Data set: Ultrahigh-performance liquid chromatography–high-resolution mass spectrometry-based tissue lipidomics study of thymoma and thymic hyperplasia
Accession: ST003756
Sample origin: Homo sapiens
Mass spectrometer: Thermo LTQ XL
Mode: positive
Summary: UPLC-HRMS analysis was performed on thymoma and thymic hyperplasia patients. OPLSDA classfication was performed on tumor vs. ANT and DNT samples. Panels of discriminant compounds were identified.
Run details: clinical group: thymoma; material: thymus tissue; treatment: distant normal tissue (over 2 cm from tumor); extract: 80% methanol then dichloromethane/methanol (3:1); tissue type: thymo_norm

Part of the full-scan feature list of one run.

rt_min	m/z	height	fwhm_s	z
15.95	769.629	6.5e3	9	-
15.95	842.705	5.9e3	13	-
15.95	630.616	5.2e3	18	-
15.95	104.093	3.5e3	8	-
15.97	138.054	2.0e4	58	-
15.97	794.711	9.7e3	10	-
15.97	867.781	5.4e3	21	-
15.97	820.740	5.0e3	6	-
15.97	118.122	4.8e3	69	-
15.97	143.081	3.5e3	40	-
15.97	947.767	3.4e3	15	-
15.97	860.733	3.1e3	19	-
15.99	939.759	2.0e4	10	1
15.99	103.869	1.7e4	8	-
15.99	106.984	1.2e4	6	-
15.99	955.733	1.1e4	9	-
15.99	869.721	3.6e3	5	-
16.00	821.660	1.1e4	7	1
16.00	990.868	5.9e3	11	1
16.00	795.645	5.1e3	18	1
16.00	173.201	4.6e3	23	-
16.00	837.635	3.6e3	6	-
16.00	174.127	3.6e3	26	-
16.02	892.795	4.7e4	17	1
16.02	918.752	1.2e4	14	1
16.02	727.662	7.5e3	21	-
16.02	194.117	5.5e3	91	-
16.02	876.764	5.2e3	40	-
16.02	338.341	4.3e3	93	-
16.02	758.219	3.4e3	42	-
16.02	838.637	3.4e3	5	-
16.04	946.840	3.0e4	19	1
16.04	878.777	6.5e3	14	-
16.04	794.592	4.3e3	12	-
16.04	698.253	3.2e3	35	-
16.05	100.075	9.2e3	10	-
16.05	866.779	9.0e3	27	-
16.05	820.726	8.0e3	11	-
16.05	972.857	4.6e3	14	-
16.05	429.238	4.4e3	9	-
16.05	120.044	3.7e3	36	-
16.05	684.648	3.3e3	19	-
16.07	221.060	3.6e4	91	-
16.07	921.750	7.6e3	11	-
16.07	678.673	6.7e3	12	1
16.07	922.830	6.2e3	17	-
16.07	852.762	5.0e3	19	-
16.07	758.635	4.5e3	25	-
16.07	111.055	3.7e3	68	-
16.07	863.652	3.3e3	5	-
16.09	137.045	5.0e4	456	-
16.09	726.658	1.5e4	19	-
16.09	839.751	4.0e3	15	-
16.09	889.665	3.6e3	13	-
16.10	873.691	6.7e3	8	-
16.10	125.070	3.9e3	34	-
16.10	240.180	3.6e3	19	-
16.10	949.823	3.6e3	10	-
16.12	880.716	1.0e4	12	1
16.12	196.766	9.7e3	6	-
16.12	909.751	5.7e3	7	-
16.12	847.678	5.6e3	11	-
16.12	908.746	5.0e3	10	-
16.12	894.711	4.7e3	5	-
16.12	973.857	3.7e3	25	-
16.14	915.681	1.3e4	7	1
16.14	856.720	8.8e3	18	1
16.14	757.631	8.4e3	31	-
16.14	331.339	4.1e3	49	-
16.14	139.122	4.1e3	34	-
16.14	913.764	4.0e3	13	-
16.15	752.674	6.7e4	14	1
16.15	944.767	2.8e4	6	1
16.15	102.533	2.5e4	6	-
16.15	899.707	2.4e4	8	1
16.15	102.645	1.4e4	4	-
16.15	972.798	1.3e4	6	1
16.15	782.710	6.4e3	7	-
16.15	494.564	3.6e3	30	-
16.15	196.154	3.2e3	8	-
16.17	324.216	6.0e4	43	-
16.17	1022.358	8.9e3	9	1
16.17	882.735	5.6e3	13	-
16.17	976.851	3.6e3	25	-
16.17	880.794	3.3e3	19	-
16.19	184.169	1.7e4	110	-
16.19	352.247	4.3e3	38	-
16.19	301.140	4.0e3	49	-
16.19	950.816	3.6e3	8	-
16.20	807.724	2.8e4	13	1
16.20	130.158	2.5e4	63	-
16.20	196.758	8.2e3	5	-
16.20	802.762	6.7e3	7	1
16.20	680.690	4.3e3	16	-
16.20	783.643	4.1e3	9	-
16.20	847.818	4.0e3	7	-
16.20	824.767	3.8e3	35	-
16.20	911.805	3.7e3	8	-
16.20	413.264	3.4e3	40	-
16.22	858.752	9.4e3	8	-
16.22	325.219	7.6e3	45	-
16.22	220.039	5.7e3	123	-
16.22	250.972	5.7e3	53	-
16.22	244.190	5.0e3	12	-
16.22	158.117	4.4e3	43	-
16.24	830.721	1.4e4	18	-
16.24	948.857	8.8e3	18	1
16.24	388.341	5.3e3	35	-
16.24	139.050	4.5e3	63	-
16.24	120.065	4.3e3	30	-
16.24	161.070	3.9e3	13	-
16.24	710.663	3.9e3	21	-
16.24	879.780	3.8e3	24	-
16.24	941.775	3.6e3	9	-
16.24	910.766	3.6e3	13	-
16.24	784.647	3.6e3	6	-
16.26	804.706	5.5e4	12	1
16.26	832.736	3.1e4	10	1
16.26	964.850	1.4e4	11	1
16.26	724.715	5.2e3	22	-
16.26	938.837	5.0e3	9	-
16.26	694.611	3.6e3	4	-
16.26	991.869	3.6e3	7	-
16.26	131.117	3.2e3	20	-
16.27	856.737	9.9e3	10	1
16.27	882.751	9.8e3	5	1
16.27	885.776	4.1e3	7	-
16.27	871.737	3.5e3	8	-
16.29	820.717	7.2e3	4	-
16.29	698.665	4.7e3	21	-
16.31	948.799	5.2e4	6	1
16.31	158.964	1.4e4	18	-
16.31	771.644	8.4e3	9	1
16.31	831.723	8.1e3	13	-
16.31	188.128	3.5e3	43	-
16.32	839.650	6.8e3	8	1
16.32	745.631	3.4e3	9	-
16.32	787.619	3.3e3	6	-
16.34	823.676	2.2e4	6	1
16.34	797.660	1.7e4	6	1
16.36	865.665	1.6e4	6	1
16.36	198.653	7.1e3	16	-
16.36	813.634	4.7e3	7	-
16.36	922.828	3.7e3	9	-
16.36	902.814	3.7e3	26	-
16.37	849.692	3.7e4	7	1
16.37	820.757	7.5e3	6	-
16.37	818.755	6.4e3	6	-
16.37	326.268	3.6e3	47	-
16.37	374.362	3.4e3	29	-
16.37	847.290	3.3e3	18	-
16.37	928.831	3.2e3	7	-
16.39	896.726	3.1e4	8	1
16.39	870.713	1.7e4	8	1
16.39	196.763	1.5e4	5	-
16.39	897.826	1.2e4	8	-
16.39	870.803	1.2e4	8	-
16.39	871.793	1.1e4	9	-
16.39	924.839	9.5e3	8	-
16.39	724.680	5.7e3	17	-
16.39	211.187	3.6e3	4	-
16.40	948.778	1.1e4	7	1
16.40	870.681	6.7e3	7	-
16.40	925.746	5.1e3	6	-
16.40	954.849	4.9e3	10	1
16.40	748.716	4.2e3	19	-
16.40	885.755	4.2e3	22	-
16.40	722.700	4.2e3	19	-
16.40	261.065	3.6e3	32	-
16.40	315.345	3.4e3	11	-
16.42	102.980	1.7e4	5	-
16.42	953.833	1.4e4	7	-
16.42	224.195	1.1e4	7	2
16.42	980.859	7.5e3	6	1
16.42	224.446	7.5e3	7	-
16.42	1096.377	6.9e3	6	1
16.42	939.804	6.8e3	7	-
16.42	217.691	5.8e3	9	-
16.42	965.740	5.2e3	19	-
16.42	952.790	4.4e3	5	-
16.42	194.060	3.8e3	15	-
16.42	217.942	3.6e3	10	-
16.42	1142.260	3.3e3	8	-
16.42	196.844	3.2e3	16	-
16.42	205.074	3.1e3	37	-
16.44	917.696	5.1e4	7	1
16.44	875.708	4.9e4	12	1
16.44	1068.346	3.8e4	7	1
16.44	940.792	8.1e3	8	1
16.44	925.846	7.4e3	8	-
16.44	938.807	6.8e3	7	-
16.44	429.218	6.3e3	11	-
16.44	937.795	6.2e3	9	-
16.44	953.794	5.9e3	6	-
16.44	879.743	5.5e3	10	-
16.44	618.073	5.0e3	11	-
16.44	925.729	4.7e3	9	-
16.44	117.102	4.6e3	46	-
16.44	114.054	4.2e3	26	-
16.44	196.685	3.8e3	13	-
16.44	231.203	3.5e3	5	-
16.44	908.767	3.1e3	5	-
16.45	946.783	6.4e4	7	1
16.45	754.690	5.4e4	13	-
16.45	198.649	9.5e3	12	-
16.45	884.751	7.1e3	9	-
16.45	938.786	5.7e3	7	-
16.45	152.070	5.0e3	19	-
16.45	898.872	4.7e3	7	-
16.45	700.625	4.2e3	15	1
16.45	503.317	4.0e3	29	-
16.45	910.765	3.9e3	14	1
16.47	974.814	1.2e4	8	1
16.47	102.309	6.8e3	4	-
16.47	889.766	3.3e3	13	-
16.48	891.682	1.9e4	11	1
16.48	782.707	1.3e4	12	-
16.48	912.781	7.2e3	8	-
16.48	972.803	3.1e3	5	-
16.50	755.693	2.5e4	14	1
16.50	804.776	7.2e3	7	-
16.50	794.579	5.5e3	19	-
16.50	958.804	3.6e3	4	-
16.50	370.294	3.3e3	34	-
16.52	171.185	6.4e3	15	-
16.52	130.049	3.3e3	16	-
16.52	849.834	3.1e3	5	-
16.53	785.660	8.3e3	10	1
16.53	706.705	3.9e3	14	-
16.53	813.634	3.6e3	5	-
16.53	550.626	3.6e3	14	-
16.53	801.634	3.6e3	6	-
16.53	393.290	3.4e3	31	-
16.55	912.799	3.3e4	6	1
16.55	205.086	2.2e4	12	-
16.55	863.707	7.8e3	5	-
16.55	862.788	5.1e3	11	-
16.55	304.299	4.8e3	14	-
16.55	805.781	4.2e3	5	-
16.55	174.127	4.2e3	24	-
16.55	150.112	3.3e3	53	-
16.56	116.143	6.2e4	140	-
16.56	811.676	1.1e4	8	1
16.56	113.070	8.1e3	10	-
16.56	352.247	4.5e3	8	-
16.56	464.372	4.1e3	11	-
16.56	1140.936	4.0e3	9	-
16.56	240.180	3.7e3	6	-
16.56	244.190	3.2e3	15	-
16.56	146.117	3.2e3	5	-
16.58	976.829	2.9e4	6	1
16.58	927.736	1.3e4	6	1
16.58	910.783	6.8e3	9	-
16.58	943.712	5.6e3	7	1
16.58	852.799	5.5e3	10	-
16.58	837.690	4.0e3	7	-
16.58	199.990	3.4e3	7	-
16.58	196.154	3.1e3	4	-
16.60	102.533	3.4e4	6	-
16.60	102.645	2.0e4	5	-
16.60	105.647	7.0e3	5	-
16.60	112.050	6.0e3	5	-
16.60	708.720	5.0e3	9	-
16.60	228.990	5.0e3	67	-
16.60	938.815	4.5e3	10	-
16.60	752.747	4.3e3	6	-
16.60	825.772	4.0e3	9	-
16.60	827.649	3.2e3	8	-
16.61	1170.397	4.2e3	4	-
16.63	1143.364	2.3e4	9	1
16.63	1142.363	2.0e4	9	-
16.63	808.720	1.2e4	13	-
16.63	799.677	1.2e4	7	1
16.63	102.129	7.8e3	6	-
16.65	851.708	4.4e4	6	1
16.65	825.693	1.8e4	14	1
16.65	868.685	1.3e4	5	-
16.65	867.682	1.2e4	9	-
16.65	798.743	4.8e3	10	-
16.65	841.668	4.6e3	5	-
16.66	811.756	5.9e3	7	-
16.66	888.799	4.3e3	4	-
16.68	847.788	2.0e4	6	1
16.68	196.769	1.3e4	11	-
16.68	951.797	8.9e3	6	-
16.69	823.744	3.4e4	7	-
16.69	954.846	2.4e4	8	1
16.69	872.973	1.6e4	6	-
16.69	198.651	1.5e4	4	-
16.69	942.807	1.3e4	9	-
16.69	898.996	1.2e4	5	-
16.71	919.710	3.9e4	9	1
16.71	196.766	3.8e4	6	-
16.71	846.726	3.0e4	8	1
16.71	899.848	3.0e4	7	1
16.71	224.699	2.8e4	7	2
16.71	965.722	1.8e4	7	-
16.71	881.761	1.5e4	7	1
16.71	198.639	1.5e4	6	-
16.71	873.177	1.5e4	3	2
16.71	873.602	1.4e4	7	-
16.71	221.411	1.4e4	5	-
16.71	939.808	1.3e4	7	1
16.71	873.146	1.2e4	7	3
16.71	904.808	1.0e4	8	-
16.71	846.841	9.7e3	6	-
16.71	241.433	9.4e3	9	-
16.71	211.691	8.0e3	6	-
16.71	256.175	7.7e3	8	-
16.71	196.845	7.5e3	7	-
16.71	899.077	7.2e3	6	-
16.71	221.539	6.8e3	4	-
16.71	524.483	6.4e3	9	-
16.72	929.821	5.3e4	8	1
16.72	900.764	5.0e4	7	1
16.72	873.831	4.5e4	6	-
16.72	218.195	4.0e4	7	2
16.72	283.741	3.4e4	8	-
16.72	198.648	2.9e4	6	-
16.72	950.795	2.6e4	7	-
16.72	873.687	2.5e4	9	1
16.72	218.446	2.2e4	7	-
16.72	956.861	1.8e4	7	1
16.72	198.646	1.8e4	8	-
16.72	820.777	1.7e4	6	-
16.72	224.950	1.7e4	6	-
16.72	794.577	1.6e4	5	-
16.72	873.660	1.5e4	5	-
16.72	873.023	1.4e4	6	2
16.72	218.321	1.4e4	4	-
16.72	873.593	1.4e4	6	-
16.72	916.792	1.3e4	10	1
16.72	618.065	1.2e4	8	-
16.72	198.653	1.2e4	10	-
16.72	873.043	1.1e4	5	-
16.72	872.520	1.0e4	5	2
16.72	158.081	1.0e4	7	-
16.72	873.885	9.7e3	8	-
16.72	873.072	8.6e3	6	-
16.72	196.685	8.4e3	6	-
16.72	1142.257	7.4e3	7	-
16.72	186.148	7.1e3	20	-
16.72	198.656	6.6e3	10	-
16.72	281.326	5.4e3	11	-
16.74	103.092	5.7e4	10	-
16.74	898.647	2.3e4	6	-
16.74	429.212	1.6e4	8	-
16.74	855.741	1.6e4	8	1
16.74	315.341	8.4e3	8	-
16.74	899.036	8.1e3	4	-
16.74	599.449	5.9e3	6	-
16.75	872.715	5.9e4	7	1
16.75	872.837	5.1e4	7	-
16.75	898.729	3.3e4	8	1
16.75	196.763	3.2e4	6	-
16.75	273.493	2.5e4	4	-
16.75	198.643	1.9e4	5	-
16.75	943.813	9.6e3	9	-
16.75	982.876	9.2e3	10	-
16.75	190.763	6.5e3	8	-
16.77	893.697	6.0e4	9	1
16.77	516.424	8.1e3	12	-
16.77	821.765	7.8e3	8	-
16.78	812.761	8.5e3	9	-
16.78	201.008	7.0e3	6	-
16.78	318.300	5.1e3	12	-
16.80	826.696	8.2e3	6	-
16.80	976.830	8.0e3	9	1
16.80	708.509	6.7e3	10	-
16.80	176.106	4.5e3	5	-
16.80	767.694	3.9e3	8	-
16.80	544.456	3.6e3	9	-
16.81	171.185	6.2e3	11	-
16.81	799.677	5.5e3	8	-
16.81	917.823	5.3e3	6	-
16.81	808.765	5.1e3	7	-
16.81	787.676	4.9e3	5	-
16.81	304.300	4.6e3	10	-
16.81	699.592	4.4e3	7	-
16.81	754.689	3.9e3	8	-
16.81	284.331	3.7e3	6	-
16.83	978.844	2.5e4	8	1
16.83	158.964	1.1e4	10	-
16.83	187.126	6.3e3	10	-
16.83	126.054	5.0e3	10	-
16.83	112.050	4.6e3	9	-
16.85	912.798	3.0e4	8	1
16.85	865.723	1.1e4	7	1
16.85	891.738	7.8e3	7	-
16.85	124.039	5.9e3	10	-
16.85	172.096	5.4e3	11	-
16.85	250.971	5.1e3	11	-
16.85	946.731	3.8e3	8	-
16.86	436.340	3.6e4	11	1
16.86	102.757	3.5e4	9	-
16.86	145.169	3.0e4	12	-
16.86	102.869	1.8e4	7	-
16.86	839.707	1.2e4	8	1
16.86	813.692	1.2e4	8	1
16.86	940.829	1.1e4	12	1
